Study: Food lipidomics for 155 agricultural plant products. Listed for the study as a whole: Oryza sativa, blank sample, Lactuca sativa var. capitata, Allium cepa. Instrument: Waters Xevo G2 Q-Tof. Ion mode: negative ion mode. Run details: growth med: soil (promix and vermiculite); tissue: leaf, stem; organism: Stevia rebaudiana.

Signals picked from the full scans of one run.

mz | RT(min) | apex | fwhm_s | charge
746.597 | 7.66 | 1.8e2 | 3 | -
127.051 | 7.66 | 1.9e2 | 3 | -
870.620 | 7.67 | 6.0e2 | 4 | -
533.534 | 7.67 | 4.4e2 | 2 | 1
673.480 | 7.67 | 3.3e2 | 4 | -
952.542 | 7.67 | 1.7e2 | 2 | -
1448.990 | 7.67 | 4.2e2 | 2 | -
938.543 | 7.67 | 2.6e2 | 2 | -
123.052 | 7.67 | 1.7e2 | 2 | -
560.548 | 7.68 | 4.5e2 | 2 | -
199.808 | 7.68 | 1.8e2 | 3 | -
195.807 | 7.68 | 2.4e2 | 2 | -
1445.957 | 7.68 | 1.9e2 | 3 | -
670.454 | 7.69 | 3.5e2 | 8 | -
691.427 | 7.69 | 3.1e2 | 3 | -
868.616 | 7.69 | 1.9e2 | 2 | -
871.630 | 7.69 | 2.8e2 | 2 | -
769.423 | 7.69 | 2.2e2 | 2 | -
197.805 | 7.70 | 5.6e2 | 2 | -
699.503 | 7.70 | 2.4e2 | 3 | -
320.714 | 7.70 | 3.4e2 | 1 | -
559.552 | 7.71 | 5.5e2 | 2 | -
969.780 | 7.71 | 4.3e2 | 3 | -
322.719 | 7.71 | 1.9e2 | 4 | -
187.944 | 7.71 | 1.6e2 | 2 | -
219.849 | 7.71 | 1.6e2 | 3 | -
1142.897 | 7.71 | 2.2e2 | 2 | -
159.976 | 7.72 | 2.4e2 | 2 | -
842.607 | 7.72 | 2.1e2 | 2 | -
144.878 | 7.72 | 2.1e2 | 3 | -
124.055 | 7.72 | 2.0e2 | 3 | -
970.782 | 7.72 | 5.4e2 | 2 | 1
734.442 | 7.72 | 2.9e2 | 2 | -
106.041 | 7.72 | 2.4e2 | 2 | -
109.043 | 7.72 | 7.2e2 | 5 | -
698.482 | 7.72 | 2.0e2 | 2 | -
534.542 | 7.73 | 3.4e2 | 2 | -
134.036 | 7.73 | 2.7e2 | 2 | -
137.010 | 7.73 | 1.7e2 | 5 | -
953.521 | 7.73 | 2.2e2 | 1 | -
110.042 | 7.73 | 1.8e2 | 3 | -
226.897 | 7.74 | 4.7e2 | 2 | -
159.894 | 7.74 | 2.3e2 | 2 | -
691.443 | 7.75 | 3.8e2 | 3 | -
101.933 | 7.75 | 1.8e2 | 2 | -
144.882 | 7.75 | 4.3e2 | 1 | -
187.939 | 7.75 | 3.9e2 | 4 | -
197.813 | 7.75 | 3.0e2 | 2 | -
694.453 | 7.75 | 5.2e2 | 5 | -
970.785 | 7.76 | 2.2e2 | 2 | -
562.564 | 7.76 | 6.6e2 | 4 | -
144.883 | 7.77 | 4.3e2 | 2 | -
937.534 | 7.77 | 3.8e2 | 9 | 1
870.640 | 7.77 | 3.6e2 | 2 | -
134.035 | 7.77 | 2.6e2 | 2 | -
159.981 | 7.77 | 1.9e2 | 2 | -
182.837 | 7.77 | 1.7e2 | 3 | -
750.614 | 7.78 | 2.4e2 | 1 | -
101.937 | 7.78 | 2.2e2 | 3 | -
939.533 | 7.79 | 4.0e2 | 1 | -
1448.933 | 7.79 | 2.4e2 | 2 | -
195.809 | 7.79 | 1.7e2 | 2 | -
697.487 | 7.80 | 5.2e2 | 3 | 1
793.438 | 7.80 | 4.9e2 | 4 | -
125.040 | 7.80 | 1.8e2 | 1 | -
694.449 | 7.80 | 5.0e2 | 3 | -
793.426 | 7.80 | 1.5e2 | 3 | -
1449.990 | 7.81 | 2.3e2 | 5 | 1
109.038 | 7.82 | 5.0e2 | 3 | -
747.614 | 7.83 | 4.3e2 | 5 | -
938.539 | 7.83 | 2.7e2 | 3 | -
842.586 | 7.83 | 2.2e2 | 3 | -
734.453 | 7.83 | 1.8e2 | 2 | -
1445.960 | 7.83 | 3.0e2 | 3 | 1
322.719 | 7.83 | 1.9e2 | 3 | -
124.055 | 7.83 | 2.9e2 | 3 | -
970.784 | 7.84 | 4.6e2 | 4 | -
691.436 | 7.84 | 4.0e2 | 5 | 1
144.879 | 7.84 | 3.6e2 | 5 | -
670.464 | 7.84 | 2.7e2 | 3 | -
110.036 | 7.84 | 2.3e2 | 4 | -
758.457 | 7.85 | 2.2e2 | 4 | -
1443.944 | 7.85 | 2.0e2 | 5 | -
802.560 | 7.86 | 1.8e2 | 2 | -
1463.030 | 7.86 | 1.7e2 | 2 | -
536.551 | 7.87 | 3.4e2 | 6 | -
322.714 | 7.88 | 2.4e2 | 3 | -
969.780 | 7.88 | 6.5e2 | 5 | -
144.883 | 7.88 | 3.6e2 | 3 | -
793.426 | 7.89 | 2.8e2 | 2 | -
699.514 | 7.89 | 2.7e2 | 2 | -
756.439 | 7.89 | 2.6e2 | 5 | -
124.052 | 7.89 | 1.6e2 | 3 | -
670.453 | 7.89 | 4.3e2 | 3 | -
197.808 | 7.89 | 3.2e2 | 3 | -
130.042 | 7.89 | 1.6e2 | 2 | -
959.750 | 7.90 | 2.9e2 | 3 | -
939.537 | 7.90 | 1.8e2 | 2 | -
123.058 | 7.91 | 2.2e2 | 6 | -
739.445 | 7.91 | 1.6e2 | 3 | -
870.624 | 7.91 | 4.2e2 | 4 | -
322.717 | 7.91 | 1.6e2 | 2 | -
320.717 | 7.92 | 4.0e2 | 4 | -
199.808 | 7.92 | 3.3e2 | 2 | -
1119.907 | 7.92 | 2.6e2 | 1 | -
1447.964 | 7.92 | 1.5e2 | 2 | -
195.813 | 7.92 | 3.6e2 | 2 | -
673.486 | 7.92 | 2.8e2 | 6 | -
669.443 | 7.92 | 4.8e2 | 2 | -
159.976 | 7.92 | 2.5e2 | 2 | -
694.456 | 7.93 | 4.8e2 | 8 | -
732.438 | 7.93 | 1.6e2 | 2 | -
758.474 | 7.93 | 4.0e2 | 2 | -
1446.943 | 7.94 | 2.4e2 | 2 | -
1445.965 | 7.94 | 1.6e2 | 3 | -
672.473 | 7.96 | 5.7e2 | 8 | -
939.535 | 7.96 | 1.8e2 | 2 | -
972.796 | 7.96 | 6.4e2 | 5 | 1
961.774 | 7.96 | 2.0e2 | 5 | -
123.056 | 7.96 | 1.6e2 | 2 | -
739.471 | 7.97 | 1.6e2 | 2 | -
101.934 | 7.97 | 1.5e2 | 3 | -
1144.915 | 7.97 | 2.4e2 | 1 | -
758.466 | 7.98 | 2.9e2 | 2 | -
669.453 | 7.99 | 6.4e2 | 23 | -
756.459 | 7.99 | 1.7e2 | 2 | -
182.838 | 7.99 | 2.3e2 | 2 | -
963.760 | 7.99 | 2.0e2 | 2 | -
692.431 | 7.99 | 1.8e2 | 2 | -
142.880 | 7.99 | 3.5e2 | 2 | -
937.530 | 7.99 | 3.2e2 | 1 | -
698.480 | 7.99 | 1.6e2 | 2 | -
231.932 | 8.00 | 1.7e2 | 2 | -
197.801 | 8.00 | 2.5e2 | 4 | -
1448.972 | 8.00 | 1.7e2 | 3 | 1
697.477 | 8.01 | 4.6e2 | 7 | -
144.884 | 8.01 | 3.4e2 | 4 | -
112.999 | 8.01 | 2.0e2 | 2 | -
938.531 | 8.01 | 2.9e2 | 5 | -
322.717 | 8.01 | 2.1e2 | 4 | -
144.876 | 8.02 | 2.6e2 | 2 | -
1445.955 | 8.02 | 1.7e2 | 1 | -
756.445 | 8.03 | 2.2e2 | 2 | -
868.613 | 8.03 | 1.7e2 | 2 | -
134.034 | 8.04 | 1.9e2 | 1 | -
872.631 | 8.04 | 1.8e2 | 2 | -
673.475 | 8.05 | 2.9e2 | 1 | -
843.608 | 8.05 | 2.5e2 | 2 | -
842.592 | 8.05 | 1.8e2 | 2 | -
127.054 | 8.05 | 2.2e2 | 2 | -
142.885 | 8.06 | 1.6e2 | 3 | -
698.486 | 8.06 | 4.0e2 | 2 | -
694.458 | 8.06 | 4.6e2 | 4 | -
691.443 | 8.06 | 3.3e2 | 2 | -
106.039 | 8.06 | 1.5e2 | 2 | -
187.943 | 8.07 | 2.6e2 | 2 | -
197.811 | 8.08 | 2.6e2 | 3 | -
159.976 | 8.08 | 2.3e2 | 4 | -
101.933 | 8.08 | 1.9e2 | 2 | -
692.444 | 8.08 | 1.7e2 | 3 | -
139.010 | 8.09 | 1.8e2 | 2 | -
756.455 | 8.09 | 2.2e2 | 1 | -
158.973 | 8.10 | 6.0e2 | 3 | -
669.447 | 8.10 | 5.2e2 | 4 | -
138.022 | 8.10 | 2.1e2 | 1 | -
106.043 | 8.10 | 1.5e2 | 4 | -
758.462 | 8.11 | 2.1e2 | 3 | -
739.461 | 8.11 | 1.5e2 | 2 | -
691.438 | 8.12 | 3.0e2 | 3 | -
144.880 | 8.12 | 2.8e2 | 1 | -
951.509 | 8.12 | 1.8e2 | 4 | -
672.465 | 8.12 | 5.2e2 | 3 | -
195.812 | 8.12 | 3.4e2 | 3 | -
322.714 | 8.12 | 3.4e2 | 3 | -
842.595 | 8.13 | 2.7e2 | 1 | -
694.452 | 8.13 | 4.8e2 | 3 | -
142.881 | 8.13 | 2.0e2 | 5 | -
698.483 | 8.13 | 1.9e2 | 2 | -
870.637 | 8.13 | 3.1e2 | 3 | -
231.936 | 8.13 | 1.8e2 | 2 | -
124.051 | 8.14 | 1.8e2 | 2 | -
670.463 | 8.15 | 2.5e2 | 2 | -
148.053 | 8.15 | 2.1e2 | 3 | -
561.555 | 8.15 | 2.0e2 | 2 | -
158.977 | 8.16 | 7.5e2 | 5 | -
870.616 | 8.16 | 3.3e2 | 5 | 1
561.568 | 8.16 | 1.8e2 | 2 | -
320.716 | 8.16 | 2.5e2 | 2 | -
588.587 | 8.17 | 6.9e2 | 4 | -
197.807 | 8.17 | 5.9e2 | 2 | -
793.434 | 8.17 | 2.4e2 | 3 | -
938.529 | 8.17 | 2.3e2 | 1 | -
758.476 | 8.17 | 1.8e2 | 2 | -
669.440 | 8.18 | 4.4e2 | 1 | 1
134.034 | 8.18 | 2.6e2 | 2 | -
123.054 | 8.18 | 1.6e2 | 2 | -
144.880 | 8.18 | 2.6e2 | 2 | -
939.520 | 8.18 | 2.2e2 | 1 | -
673.475 | 8.18 | 2.8e2 | 2 | -
199.807 | 8.19 | 2.6e2 | 1 | -
